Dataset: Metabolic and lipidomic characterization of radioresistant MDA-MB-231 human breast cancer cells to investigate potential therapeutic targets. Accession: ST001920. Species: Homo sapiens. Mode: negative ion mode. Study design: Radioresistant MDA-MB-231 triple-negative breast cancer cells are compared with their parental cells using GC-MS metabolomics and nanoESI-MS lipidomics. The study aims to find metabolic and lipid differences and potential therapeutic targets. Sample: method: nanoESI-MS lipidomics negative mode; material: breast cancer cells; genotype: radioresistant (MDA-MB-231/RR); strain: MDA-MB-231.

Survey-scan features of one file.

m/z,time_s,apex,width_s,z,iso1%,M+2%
511.2,83,4.4e3,6,-,-,-
630.9,83,4.3e3,10,-,-,-
580.9,83,3.7e3,5,-,-,-
722.6,83,3.6e3,4,-,-,-
579.3,83,3.5e3,10,-,-,-
773.8,83,3.0e3,3,-,-,-
812.5,83,2.9e3,7,-,-,-
589.5,83,2.8e3,2,-,-,-
1030.4,83,2.8e3,10,-,-,-
608.3,84,6.5e3,4,-,-,-
1068.5,84,3.8e3,1,-,-,-
640.0,84,3.8e3,10,-,-,-
595.6,84,3.5e3,2,-,-,-
1038.7,84,3.4e3,11,1,70,-
845.5,84,3.2e3,7,-,-,-
837.5,84,3.0e3,8,-,-,-
533.1,84,2.9e3,14,-,-,-
618.4,84,2.9e3,2,-,-,-
805.9,84,3.5e3,3,-,-,-
589.0,84,3.1e3,2,-,-,-
633.8,84,3.0e3,13,-,-,-
748.6,84,6.5e3,11,1,64,-
567.0,84,5.8e3,6,-,-,-
816.4,84,3.5e3,7,-,-,-
591.3,84,3.4e3,2,-,-,-
784.5,84,3.0e3,2,-,-,-
861.9,84,2.9e3,1,-,-,-
1086.3,84,2.7e3,6,-,-,-
775.6,84,4.1e3,2,-,-,-
1031.7,84,3.3e3,2,1,78,-
510.8,84,3.2e3,2,-,-,-
1070.0,84,2.8e3,6,-,-,-
539.0,84,6.8e3,7,-,-,-
790.3,84,6.2e3,6,-,-,-
632.1,84,5.0e3,7,-,-,-
835.6,84,4.8e3,8,-,-,-
722.8,84,3.8e3,1,-,-,-
614.0,84,5.1e3,7,-,-,-
809.7,84,4.0e3,6,-,-,-
622.2,84,3.5e3,4,1,57,-
818.9,84,2.9e3,1,-,-,-
607.9,84,6.1e3,3,-,-,-
609.5,84,5.2e3,7,-,-,-
1062.4,84,3.6e3,9,-,-,-
634.0,84,3.3e3,8,-,-,-
716.6,84,3.2e3,9,-,-,-
642.1,84,3.0e3,5,-,-,-
538.5,84,4.5e3,5,-,-,-
834.5,84,4.0e3,3,-,-,-
509.3,84,3.8e3,1,-,-,-
804.5,84,3.2e3,4,-,-,-
628.3,84,2.8e3,5,-,-,-
613.0,85,4.5e3,1,-,-,-
600.3,85,4.1e3,5,-,-,-
757.7,85,3.8e3,3,-,-,-
591.1,85,3.2e3,7,-,-,-
624.5,85,2.9e3,5,-,-,-
582.4,85,6.8e3,15,-,-,-
597.2,85,4.2e3,4,-,-,-
599.5,85,3.0e3,11,-,-,-
1059.8,85,2.8e3,5,-,-,-
592.2,85,6.5e3,6,-,-,-
568.1,85,5.9e3,7,-,-,-
567.1,85,5.6e3,6,-,-,-
810.5,85,3.9e3,8,-,-,-
632.0,85,3.8e3,1,-,-,-
1041.0,85,3.6e3,24,-,-,-
761.9,85,3.5e3,3,-,-,-
556.3,85,3.4e3,5,-,-,-
864.7,85,3.3e3,2,-,-,-
540.2,85,3.2e3,2,-,-,-
1014.8,85,2.8e3,4,-,-,-
511.1,85,5.3e3,10,-,-,-
775.5,85,4.5e3,2,-,-,-
864.5,85,4.3e3,3,-,-,-
1065.4,85,4.2e3,7,-,-,-
1087.4,85,3.6e3,4,-,-,-
861.6,85,3.6e3,4,1,73,-
566.7,85,3.3e3,1,-,-,-
641.3,85,3.1e3,14,-,-,-
836.1,85,2.7e3,2,-,-,-
586.3,85,6.8e3,1,-,-,-
583.1,85,6.2e3,5,-,-,-
538.7,85,4.5e3,3,-,-,-
548.0,85,2.8e3,12,-,-,-
625.2,85,2.7e3,5,-,-,-
633.0,85,4.6e3,4,-,-,-
1067.0,85,4.3e3,26,-,-,-
758.2,85,4.1e3,7,-,-,-
744.5,85,3.3e3,4,-,-,-
632.6,85,3.1e3,2,-,-,-
626.0,85,2.9e3,2,-,-,-
789.7,85,6.0e3,4,-,-,-
556.9,85,5.0e3,10,-,-,-
617.2,85,4.5e3,6,-,-,-
762.4,85,4.0e3,5,-,-,-
508.7,85,3.8e3,5,-,-,-
792.6,85,2.9e3,2,-,-,-
585.5,85,6.7e3,3,-,-,-
758.2,85,4.4e3,2,-,-,-
556.7,85,4.2e3,2,-,-,-
598.2,85,4.1e3,6,-,-,-
577.4,85,3.8e3,4,-,-,-
840.5,85,3.3e3,2,-,-,-
569.2,85,3.1e3,7,-,-,-
718.6,86,6.6e3,8,1,70,-
887.6,86,6.0e3,7,-,-,-
819.4,86,5.8e3,6,-,-,-
748.2,86,3.9e3,1,-,-,-
1068.1,86,3.3e3,2,-,-,-
1063.8,86,3.2e3,4,-,-,-
624.1,86,3.7e3,8,-,-,-
1068.8,86,3.7e3,8,-,-,-
774.5,86,3.5e3,8,-,-,-
844.4,86,3.3e3,6,-,-,-
593.0,86,3.1e3,4,-,-,-
1061.9,86,3.0e3,3,-,-,-
595.2,86,6.3e3,3,-,-,-
588.4,86,3.6e3,3,-,-,-
805.6,86,3.5e3,15,-,-,-
861.7,86,3.0e3,2,-,-,-
539.9,86,2.9e3,4,-,-,-
593.5,86,5.1e3,1,-,-,-
576.0,86,5.1e3,8,-,-,-
766.5,86,4.1e3,9,-,-,-
552.1,86,3.5e3,10,-,-,-
746.5,86,3.4e3,4,-,-,-
722.5,86,3.4e3,3,-,-,-
1041.1,86,2.7e3,6,-,-,-
580.4,86,5.3e3,5,-,-,-
718.9,86,4.0e3,1,-,-,-
1040.5,86,3.8e3,9,-,-,-
1070.2,86,2.9e3,4,-,-,-
599.9,86,4.4e3,10,-,-,-
1012.6,86,2.9e3,8,1,93,-
600.9,86,2.8e3,7,-,-,-
909.6,86,2.8e3,4,-,-,-
887.7,86,6.9e3,4,1,49,-
508.9,86,4.5e3,3,-,-,-
833.9,86,3.2e3,6,-,-,-
783.4,86,2.8e3,7,-,-,-
809.3,86,5.3e3,8,-,-,-
588.2,86,4.3e3,1,-,-,-
833.6,86,3.7e3,2,-,-,-
1091.4,86,3.4e3,2,-,-,-
1069.7,86,3.4e3,3,-,-,-
590.6,86,3.2e3,2,-,-,-
1039.6,86,3.2e3,4,-,-,-
810.7,86,3.0e3,3,-,-,-
548.3,86,3.0e3,3,-,-,-
721.7,86,2.9e3,1,-,-,-
1037.4,86,2.9e3,5,1,91,-
611.0,87,6.4e3,14,-,-,-
748.7,87,6.0e3,1,1,68,-
578.5,87,4.6e3,2,-,-,-
836.5,87,4.1e3,10,-,-,-
861.5,87,4.0e3,3,-,-,-
775.6,87,3.9e3,3,-,-,-
634.9,87,3.4e3,9,-,-,-
773.5,87,3.1e3,5,-,-,-
622.5,87,3.0e3,6,-,-,-
624.2,87,2.8e3,6,-,-,-
590.2,87,4.9e3,8,-,-,-
1066.0,87,3.7e3,3,-,-,-
820.4,87,3.0e3,4,-,-,-
549.7,87,3.0e3,3,-,-,-
863.7,87,5.6e3,8,-,-,-
693.5,87,3.8e3,3,-,-,-
791.4,87,3.5e3,5,-,-,-
579.4,87,3.3e3,4,-,-,-
1013.7,87,2.8e3,8,-,-,-
634.8,87,2.8e3,16,-,-,-
615.5,87,4.9e3,4,-,-,-
784.0,87,4.5e3,17,-,-,-
806.1,87,4.0e3,11,-,-,-
1043.7,87,2.9e3,4,-,-,-
816.4,87,2.7e3,7,-,-,-
539.0,87,5.4e3,11,-,-,-
819.5,87,4.7e3,5,-,-,-
774.8,87,4.6e3,1,-,-,-
617.2,87,4.1e3,3,-,-,-
597.4,87,4.1e3,10,-,-,-
750.6,87,4.0e3,7,-,-,-
810.4,87,3.7e3,3,-,-,-
1062.3,87,3.6e3,13,-,-,-
818.8,87,3.6e3,1,-,-,-
865.5,87,3.3e3,5,-,-,-
582.9,87,6.7e3,3,-,-,-
534.2,87,3.8e3,4,-,-,-
1040.4,87,3.4e3,11,-,-,-
608.9,87,5.6e3,2,-,-,-
540.2,87,3.4e3,5,-,-,-
576.6,87,3.1e3,1,-,-,-
744.6,87,2.9e3,11,-,-,-
536.0,88,6.7e3,13,-,-,-
764.6,88,3.7e3,5,-,-,-
1029.6,88,2.8e3,3,-,-,-
568.2,88,6.5e3,6,-,-,-
538.2,88,5.3e3,16,-,-,-
774.5,88,4.2e3,6,-,-,-
